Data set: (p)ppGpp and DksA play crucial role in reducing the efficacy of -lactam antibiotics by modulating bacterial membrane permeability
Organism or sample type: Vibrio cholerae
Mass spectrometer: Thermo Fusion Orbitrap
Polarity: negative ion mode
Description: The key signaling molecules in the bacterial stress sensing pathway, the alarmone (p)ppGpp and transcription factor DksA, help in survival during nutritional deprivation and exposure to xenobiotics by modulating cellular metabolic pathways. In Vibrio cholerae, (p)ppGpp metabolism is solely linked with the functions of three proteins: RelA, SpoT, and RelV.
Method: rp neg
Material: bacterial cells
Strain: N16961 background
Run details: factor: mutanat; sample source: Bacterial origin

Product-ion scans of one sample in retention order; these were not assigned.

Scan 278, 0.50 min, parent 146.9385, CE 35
61.9881  100

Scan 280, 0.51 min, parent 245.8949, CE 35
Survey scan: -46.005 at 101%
60.9925  42 / 61.9880  100 / 154.2007  40 / 168.8676  40 / 183.8887  40

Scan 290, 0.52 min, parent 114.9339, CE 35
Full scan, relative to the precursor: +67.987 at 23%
53.9651  19 / 55.9613  17 / 91.0008  23 / 97.9310  100 / 105.0737  19 / 109.0078  18 / 114.9335  62

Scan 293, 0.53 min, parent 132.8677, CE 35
51.9557  18 / 53.0254  17 / 54.9791  16 / 87.9186  16 / 100.0177  15 / 100.9332  28 / 115.9203  27 / 132.8674  100

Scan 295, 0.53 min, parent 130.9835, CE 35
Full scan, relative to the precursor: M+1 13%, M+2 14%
61.9881  100 / 61.9903  17 / 74.9932  40 / 100.9331  88 / 102.9880  34

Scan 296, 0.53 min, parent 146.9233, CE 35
61.9881  100

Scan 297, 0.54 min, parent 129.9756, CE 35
55.9193  3 / 61.9880  100 / 65.5555  3 / 77.8943  4

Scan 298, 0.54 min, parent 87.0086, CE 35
52.1670  85 / 59.9667  84 / 61.7114  89 / 61.7362  79 / 63.4175  100 / 73.9972  88

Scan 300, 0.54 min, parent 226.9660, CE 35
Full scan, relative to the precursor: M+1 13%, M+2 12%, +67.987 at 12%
61.9880  4 / 70.9984  5 / 86.9935  14 / 93.9087  3 / 102.9884  41 / 114.9881  7 / 130.9833  100 / 152.9170  5 / 158.9781  46 / 180.9121  3

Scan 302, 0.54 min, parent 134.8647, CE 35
58.0276  22 / 69.9658  19 / 74.9171  22 / 86.9903  21 / 89.0239  66 / 125.9536  22 / 134.8649  100

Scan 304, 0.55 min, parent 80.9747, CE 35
51.4187  92 / 54.5878  90 / 57.8629  81 / 58.0688  94 / 58.3092  99 / 58.8644  91 / 64.2071  93 / 65.0276  100 / 68.7443  93

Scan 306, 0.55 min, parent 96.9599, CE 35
52.0109  6 / 78.9588  55 / 79.9570  46 / 96.9598  100

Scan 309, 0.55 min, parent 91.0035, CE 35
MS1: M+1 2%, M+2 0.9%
62.6217  87 / 68.4946  100 / 80.0670  99

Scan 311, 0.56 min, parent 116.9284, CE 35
73.0291  6 / 99.9255  100 / 116.9282  82

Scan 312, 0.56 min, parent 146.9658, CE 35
61.9880  100 / 62.9618  6 / 63.0126  5 / 118.9660  5 / 136.1162  5

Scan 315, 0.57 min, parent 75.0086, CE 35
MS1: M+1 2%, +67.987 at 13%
50.3278  13 / 52.7578  13 / 75.0084  100

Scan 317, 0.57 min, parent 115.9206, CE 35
52.5314  83 / 59.1104  81 / 63.2990  79 / 72.7160  96 / 74.1597  78 / 80.8609  89 / 91.0560  87 / 95.3074  92 / 107.6877  100

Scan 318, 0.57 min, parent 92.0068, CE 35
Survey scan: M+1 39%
50.3924  100 / 61.3902  74 / 61.5819  76 / 62.2334  70 / 66.2628  84 / 67.3913  79 / 84.4613  83

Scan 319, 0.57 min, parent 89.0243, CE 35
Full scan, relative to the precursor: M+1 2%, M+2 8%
57.2977  22 / 59.6797  21 / 67.8851  18 / 70.8753  19 / 84.2247  23 / 84.5048  25 / 89.0240  100

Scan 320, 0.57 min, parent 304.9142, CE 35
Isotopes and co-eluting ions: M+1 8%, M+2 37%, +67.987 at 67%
52.7838  72 / 57.0607  73 / 92.3745  75 / 93.0621  75 / 107.6089  82 / 121.4964  70 / 126.4282  76 / 142.4102  100 / 193.6698  83 / 302.0815  74

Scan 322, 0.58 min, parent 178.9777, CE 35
90.9977  96 / 123.8737  29 / 134.9874  100 / 148.1016  38

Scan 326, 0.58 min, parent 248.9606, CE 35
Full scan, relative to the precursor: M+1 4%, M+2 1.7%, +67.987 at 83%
112.9853  100

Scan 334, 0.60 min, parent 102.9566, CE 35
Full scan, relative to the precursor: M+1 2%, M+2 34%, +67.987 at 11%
51.2783  29 / 51.7798  26 / 53.0304  23 / 56.2134  26 / 56.6406  24 / 59.4162  24 / 63.2765  24 / 74.9614  100 / 91.6263  23

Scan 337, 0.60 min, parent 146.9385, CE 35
62.9914  91 / 82.9175  96 / 84.0875  99 / 128.0651  100

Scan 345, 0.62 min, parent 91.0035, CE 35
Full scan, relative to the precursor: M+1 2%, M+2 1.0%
53.0181  100 / 64.1006  98

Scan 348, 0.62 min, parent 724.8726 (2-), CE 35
92.9277  100 / 94.9248  67 / 102.9565  27 / 150.8863  18 / 208.8448  21 / 210.8419  30 / 266.8037  35 / 268.8008  62 / 270.7978  30 / 278.8295  20

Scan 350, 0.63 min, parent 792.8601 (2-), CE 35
92.9277  100 / 94.9248  62 / 208.8449  21 / 210.8421  33 / 266.8038  48 / 268.8008  95 / 270.7979  28 / 326.7589  26 / 558.5941  28 / 560.5908  34

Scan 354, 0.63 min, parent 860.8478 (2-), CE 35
92.9277  100 / 94.9247  63 / 96.9216  15 / 102.9563  16 / 208.8449  12 / 210.8424  20 / 212.8390  14 / 266.8034  27 / 268.8005  48 / 270.7977  37

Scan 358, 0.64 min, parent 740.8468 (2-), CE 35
92.9277  100 / 94.9247  62 / 102.9563  9 / 150.8862  19 / 152.8834  14 / 208.8450  15 / 210.8417  23 / 266.8037  29 / 268.8007  47 / 270.7977  24

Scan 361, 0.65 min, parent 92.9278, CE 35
65.0652  1 / 75.9018  1 / 92.9277  100

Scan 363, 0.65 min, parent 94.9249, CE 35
57.9012  1 / 70.9726  1 / 94.9248  100

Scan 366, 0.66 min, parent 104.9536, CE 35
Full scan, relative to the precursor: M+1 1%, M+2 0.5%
50.8402  37 / 62.0302  36 / 63.3961  39 / 68.5220  38 / 70.2721  44 / 76.5426  36 / 76.9585  100 / 78.7268  36 / 84.0163  41 / 87.3613  39

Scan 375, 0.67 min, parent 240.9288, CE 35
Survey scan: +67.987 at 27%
71.0437  8 / 92.9277  100 / 96.9216  13 / 108.9016  9 / 149.9700  10 / 149.9799  15 / 149.9897  12 / 150.0077  8 / 229.1762  8

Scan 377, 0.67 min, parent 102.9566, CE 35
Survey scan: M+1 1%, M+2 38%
55.2594  30 / 70.6562  30 / 74.9615  100

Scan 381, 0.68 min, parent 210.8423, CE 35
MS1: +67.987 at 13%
92.9277  96 / 94.9248  100

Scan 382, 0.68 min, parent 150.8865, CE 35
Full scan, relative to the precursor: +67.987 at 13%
92.9277  100

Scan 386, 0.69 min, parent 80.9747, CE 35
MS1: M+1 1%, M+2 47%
66.0603  28 / 78.9587  41 / 80.9743  100

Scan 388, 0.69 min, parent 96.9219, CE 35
78.9587  100

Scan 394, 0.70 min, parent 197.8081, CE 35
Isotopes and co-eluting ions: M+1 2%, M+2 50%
160.8418  38 / 162.8388  100 / 197.8077  31

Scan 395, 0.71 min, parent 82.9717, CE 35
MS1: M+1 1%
50.8401  47 / 51.1995  42 / 65.4267  47 / 67.4564  41 / 71.9352  44 / 82.9715  100

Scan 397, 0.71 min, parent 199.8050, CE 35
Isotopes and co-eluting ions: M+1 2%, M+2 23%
162.8388  100 / 164.8358  90 / 199.8047  44

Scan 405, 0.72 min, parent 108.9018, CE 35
54.3816  10 / 54.5419  8 / 58.4354  10 / 61.9881  100 / 70.5215  11 / 73.9866  9 / 83.5942  9 / 93.1936  10 / 102.3893  10 / 106.4483  10

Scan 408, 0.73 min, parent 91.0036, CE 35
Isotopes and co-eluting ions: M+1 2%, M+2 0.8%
50.5470  92 / 54.4546  83 / 55.6498  93 / 63.2912  100 / 81.8009  83

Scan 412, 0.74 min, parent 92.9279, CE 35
55.5543  7 / 56.8871  6 / 57.3423  7 / 65.0463  6 / 76.0478  6 / 88.3721  6 / 92.9277  100

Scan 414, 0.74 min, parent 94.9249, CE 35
52.9186  10 / 53.0476  10 / 79.9570  68 / 94.9247  100

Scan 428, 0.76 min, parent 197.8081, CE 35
160.8418  38 / 162.8388  100 / 197.8077  31

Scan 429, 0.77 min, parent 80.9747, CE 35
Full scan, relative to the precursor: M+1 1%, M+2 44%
56.5524  100 / 59.5778  81 / 62.9636  96 / 70.4729  87 / 71.4673  76 / 71.9421  73 / 80.9745  97

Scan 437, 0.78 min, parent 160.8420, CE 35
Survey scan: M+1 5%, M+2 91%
55.8652  9 / 56.3831  10 / 57.7030  9 / 61.9880  9 / 70.5398  10 / 92.9275  39 / 93.7653  10 / 126.3429  9 / 141.3184  10 / 160.8419  100

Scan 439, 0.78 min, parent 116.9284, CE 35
73.0290  7 / 99.9255  100 / 116.9282  76

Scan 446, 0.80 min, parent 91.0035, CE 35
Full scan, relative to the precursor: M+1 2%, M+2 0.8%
59.4852  91 / 62.2471  95 / 81.3597  100 / 88.9919  85

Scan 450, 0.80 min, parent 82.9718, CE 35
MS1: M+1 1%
73.0326  100

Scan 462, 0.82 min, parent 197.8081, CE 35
160.8418  36 / 162.8388  100 / 197.8077  32

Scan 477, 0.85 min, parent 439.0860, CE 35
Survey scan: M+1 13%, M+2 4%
78.9587  25 / 96.9218  10 / 96.9597  31 / 96.9693  100 / 171.9461  5

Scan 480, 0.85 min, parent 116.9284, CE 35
73.0290  5 / 99.9255  100 / 116.9282  86

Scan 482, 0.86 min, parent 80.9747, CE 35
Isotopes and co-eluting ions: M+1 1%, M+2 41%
52.5626  81 / 52.7157  87 / 55.2433  76 / 55.3484  100 / 57.2356  83 / 57.3192  71 / 75.7688  86 / 75.8728  79

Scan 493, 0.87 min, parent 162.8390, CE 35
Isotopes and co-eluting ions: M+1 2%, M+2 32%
74.0965  10 / 89.9687  9 / 94.9246  21 / 162.8386  100

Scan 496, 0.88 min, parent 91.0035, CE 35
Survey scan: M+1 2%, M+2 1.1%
50.0665  85 / 50.3219  74 / 67.5508  85 / 69.7833  80 / 75.3269  81 / 77.0576  100

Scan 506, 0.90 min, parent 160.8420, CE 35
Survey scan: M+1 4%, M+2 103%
51.2744  10 / 52.4447  8 / 61.8255  8 / 69.8366  9 / 72.2659  9 / 81.6719  8 / 92.9275  28 / 125.4600  9 / 150.1227  8 / 160.8417  100

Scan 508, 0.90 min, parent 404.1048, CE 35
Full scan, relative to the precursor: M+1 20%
59.9149  15 / 61.9881  100 / 79.9398  15 / 154.9717  18 / 341.2633  16 / 402.2108  21

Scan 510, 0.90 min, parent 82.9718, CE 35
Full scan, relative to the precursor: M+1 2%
51.4258  88 / 55.6060  81 / 55.8380  81 / 61.1311  78 / 61.1398  94 / 67.4410  88 / 67.6362  100

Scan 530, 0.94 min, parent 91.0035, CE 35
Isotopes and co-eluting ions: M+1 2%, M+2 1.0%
80.1886  100

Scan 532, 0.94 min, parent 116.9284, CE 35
73.0290  4 / 99.9255  100 / 116.9282  77

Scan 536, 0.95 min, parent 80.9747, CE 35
60.1484  100 / 60.2448  72 / 64.6814  75 / 64.9946  72

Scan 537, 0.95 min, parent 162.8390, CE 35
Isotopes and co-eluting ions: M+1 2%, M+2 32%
59.6815  11 / 62.8645  10 / 62.8663  12 / 62.9883  11 / 74.1752  11 / 111.5693  10 / 113.2204  11 / 117.4829  13 / 121.6920  12 / 162.8386  100

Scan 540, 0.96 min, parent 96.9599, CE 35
78.9588  100 / 79.9571  27 / 96.9598  51

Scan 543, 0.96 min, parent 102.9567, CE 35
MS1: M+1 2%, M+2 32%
51.7740  100 / 55.6213  83 / 58.0924  83 / 59.0135  85 / 59.5324  92 / 65.4835  78 / 69.4425  80 / 86.0535  83 / 93.8364  75

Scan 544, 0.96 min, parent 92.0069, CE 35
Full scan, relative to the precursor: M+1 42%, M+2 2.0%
51.0620  91 / 75.9347  89 / 79.1047  100 / 85.0099  96

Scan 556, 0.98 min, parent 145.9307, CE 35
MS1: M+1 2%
57.0342  76 / 57.8918  46 / 61.9879  100 / 73.9965  48 / 74.0243  98 / 101.0240  89 / 107.8970  53 / 126.0993  45

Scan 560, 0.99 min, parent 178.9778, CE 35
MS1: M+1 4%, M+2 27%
78.0409  18 / 88.9292  18 / 90.9978  100 / 94.9928  22 / 134.9877  85 / 143.8641  18 / 158.1069  18

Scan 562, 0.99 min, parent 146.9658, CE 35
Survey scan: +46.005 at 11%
61.9881  100

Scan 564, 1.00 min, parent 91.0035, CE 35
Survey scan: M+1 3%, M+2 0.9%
52.3231  100 / 56.8781  97 / 62.4678  95

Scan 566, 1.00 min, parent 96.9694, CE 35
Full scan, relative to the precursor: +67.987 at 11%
78.9587  100 / 79.9570  30

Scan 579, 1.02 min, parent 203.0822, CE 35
75.9520  17 / 122.1363  17 / 123.8775  100 / 147.9354  20 / 148.9868  19 / 149.9835  24 / 149.9903  32 / 150.0099  19

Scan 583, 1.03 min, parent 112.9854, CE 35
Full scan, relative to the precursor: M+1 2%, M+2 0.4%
68.9954  100

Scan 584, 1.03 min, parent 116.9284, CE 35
73.0290  6 / 99.9255  100 / 116.9282  73

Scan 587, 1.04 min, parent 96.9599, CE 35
78.9587  100 / 79.9570  34 / 96.9598  66

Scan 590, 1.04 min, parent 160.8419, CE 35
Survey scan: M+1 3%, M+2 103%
50.2656  15 / 55.6084  16 / 59.1007  15 / 66.1088  13 / 92.0553  13 / 99.4038  14 / 128.6237  15 / 141.3546  13 / 153.3729  15 / 160.8415  100

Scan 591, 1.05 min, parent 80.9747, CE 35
52.1894  87 / 54.5825  100 / 54.7203  85 / 57.6043  93 / 63.8345  91 / 65.3374  83 / 66.1325  85 / 66.5127  95 / 74.3916  96

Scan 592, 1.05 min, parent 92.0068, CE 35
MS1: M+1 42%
53.2053  82 / 60.4124  95 / 81.4454  100 / 83.4854  96 / 89.3648  84

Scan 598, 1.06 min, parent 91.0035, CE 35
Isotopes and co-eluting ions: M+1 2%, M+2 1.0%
56.0015  84 / 59.5947  100 / 63.8864  82 / 68.4533  84

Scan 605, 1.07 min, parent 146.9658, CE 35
61.9881  100

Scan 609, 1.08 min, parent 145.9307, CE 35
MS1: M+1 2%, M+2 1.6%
57.0342  54 / 61.9879  100 / 74.0244  49 / 85.8674  45 / 101.0240  77

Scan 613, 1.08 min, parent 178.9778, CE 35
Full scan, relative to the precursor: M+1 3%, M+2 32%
90.9978  100 / 134.9877  96 / 149.9895  13 / 150.9536  13

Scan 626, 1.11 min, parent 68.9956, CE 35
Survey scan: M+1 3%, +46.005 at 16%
66.5754  100

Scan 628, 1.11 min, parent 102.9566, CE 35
57.0053  85 / 65.6285  78 / 84.9806  100

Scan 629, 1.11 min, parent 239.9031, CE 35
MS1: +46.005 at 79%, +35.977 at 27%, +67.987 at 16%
54.9657  29 / 57.8926  23 / 84.3475  21 / 88.3709  25 / 117.6150  22 / 146.6165  22 / 150.9043  25 / 173.5538  100

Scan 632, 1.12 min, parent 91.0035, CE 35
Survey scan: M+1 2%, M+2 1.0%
54.8893  90 / 55.0898  92 / 55.7780  82 / 63.1522  77 / 68.6232  83 / 85.1107  100

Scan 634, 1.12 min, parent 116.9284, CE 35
73.0290  6 / 99.9255  100 / 116.9282  84

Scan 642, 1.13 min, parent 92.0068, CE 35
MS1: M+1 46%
60.9378  95 / 64.2573  88 / 69.0535  92 / 70.0435  92 / 76.5237  100 / 89.8296  81

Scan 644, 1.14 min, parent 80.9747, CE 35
53.2149  89 / 55.5737  100 / 57.6028  97

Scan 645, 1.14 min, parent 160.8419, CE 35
61.4576  22 / 66.5976  22 / 76.5767  24 / 87.4951  24 / 93.8272  23 / 160.8415  100

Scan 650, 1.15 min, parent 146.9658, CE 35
61.9881  100

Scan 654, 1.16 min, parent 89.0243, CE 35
83.8499  17 / 89.0242  100

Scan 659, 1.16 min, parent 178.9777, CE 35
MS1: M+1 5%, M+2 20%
90.9978  100 / 94.8815  12 / 94.9926  13 / 115.1067  11 / 134.9876  97 / 166.8613  12 / 178.9777  14

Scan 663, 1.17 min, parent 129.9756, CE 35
61.9881  100

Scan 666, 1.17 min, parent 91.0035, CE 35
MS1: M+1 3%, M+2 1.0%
50.2426  77 / 51.5565  100 / 54.4731  80 / 55.1670  79 / 72.1062  84 / 72.4631  84

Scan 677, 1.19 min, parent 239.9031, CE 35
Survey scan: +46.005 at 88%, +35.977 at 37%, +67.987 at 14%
77.1087  100 / 160.0545  90 / 198.0304  90 / 210.2495  93

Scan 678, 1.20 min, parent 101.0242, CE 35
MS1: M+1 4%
50.5843  85 / 57.9654  94 / 60.0355  90 / 67.1148  92 / 70.7811  93 / 79.1831  71 / 80.4902  77 / 88.1127  100 / 95.8524  72

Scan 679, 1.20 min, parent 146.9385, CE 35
61.9881  100

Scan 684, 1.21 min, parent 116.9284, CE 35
73.0290  5 / 99.9255  100 / 116.9282  80

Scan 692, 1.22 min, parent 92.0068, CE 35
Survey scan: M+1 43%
52.2917  88 / 58.1696  97 / 60.3083  84 / 71.8544  82 / 73.4774  79 / 76.1189  76 / 78.6523  100

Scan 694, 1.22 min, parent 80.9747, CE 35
51.1867  79 / 51.2406  79 / 53.3576  77 / 58.7549  75 / 61.1083  74 / 63.8908  88 / 64.4485  75 / 64.4779  79 / 74.8685  100 / 77.8078  85

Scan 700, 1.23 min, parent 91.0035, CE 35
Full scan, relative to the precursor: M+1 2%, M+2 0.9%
52.6197  96 / 58.7094  89 / 60.6075  83 / 73.2455  100 / 81.7530  82

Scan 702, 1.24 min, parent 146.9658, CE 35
61.9881  100 / 89.0241  4

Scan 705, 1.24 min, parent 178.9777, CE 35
52.0344  16 / 67.0183  18 / 81.8902  18 / 86.0033  17 / 90.9978  100 / 98.9288  18 / 134.9877  98

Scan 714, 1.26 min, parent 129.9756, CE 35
61.9880  100 / 111.9576  3 / 116.1520  3

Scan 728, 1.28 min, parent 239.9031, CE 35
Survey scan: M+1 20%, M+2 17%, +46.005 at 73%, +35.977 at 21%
59.0497  47 / 65.9824  49 / 67.9631  48 / 74.9092  40 / 89.0239  100 / 97.8666  51 / 103.9751  44 / 139.0271  53 / 201.1124  62

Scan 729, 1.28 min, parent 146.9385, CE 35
61.9881  100 / 89.0242  3

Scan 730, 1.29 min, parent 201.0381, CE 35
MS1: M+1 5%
61.9879  7 / 64.9949  4 / 70.9081  4 / 89.0241  100 / 102.9266  5 / 173.9092  5 / 174.2218  4

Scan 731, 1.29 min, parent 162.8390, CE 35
61.4491  50 / 78.6380  41 / 85.5390  51 / 98.3223  44 / 107.4902  49 / 110.9540  45 / 113.2816  53 / 162.8387  100

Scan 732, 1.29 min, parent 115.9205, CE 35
51.4042  37 / 55.5933  43 / 57.6862  46 / 59.4598  41 / 68.1491  43 / 74.4324  44 / 99.9253  85 / 100.5373  45 / 103.0773  48 / 115.9202  100

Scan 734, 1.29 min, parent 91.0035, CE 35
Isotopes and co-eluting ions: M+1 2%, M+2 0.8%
51.9180  82 / 52.7381  86 / 52.7616  100 / 52.7630  93 / 54.3814  95 / 62.4465  92 / 63.6143  81 / 67.7788  89 / 74.0155  94 / 74.1647  92

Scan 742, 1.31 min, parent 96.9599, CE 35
78.9587  87 / 79.9570  56 / 96.9598  100

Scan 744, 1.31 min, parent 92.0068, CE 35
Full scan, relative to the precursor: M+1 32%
53.6091  82 / 59.2129  100 / 70.9371  86 / 84.1704  90 / 89.2950  89

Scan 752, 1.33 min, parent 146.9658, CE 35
61.9881  100

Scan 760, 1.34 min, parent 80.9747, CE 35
57.3246  100 / 70.5019  93

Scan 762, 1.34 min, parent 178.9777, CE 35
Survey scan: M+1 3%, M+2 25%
67.0782  12 / 90.9978  96 / 91.1271  12 / 102.0944  10 / 110.9943  12 / 134.9875  100 / 153.9239  10

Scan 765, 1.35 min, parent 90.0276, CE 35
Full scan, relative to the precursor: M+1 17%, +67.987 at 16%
50.8366  86 / 51.1711  84 / 53.6636  79 / 54.9392  84 / 55.5819  96 / 55.6686  90 / 57.9712  100 / 72.2371  75 / 72.6569  86 / 82.6734  80
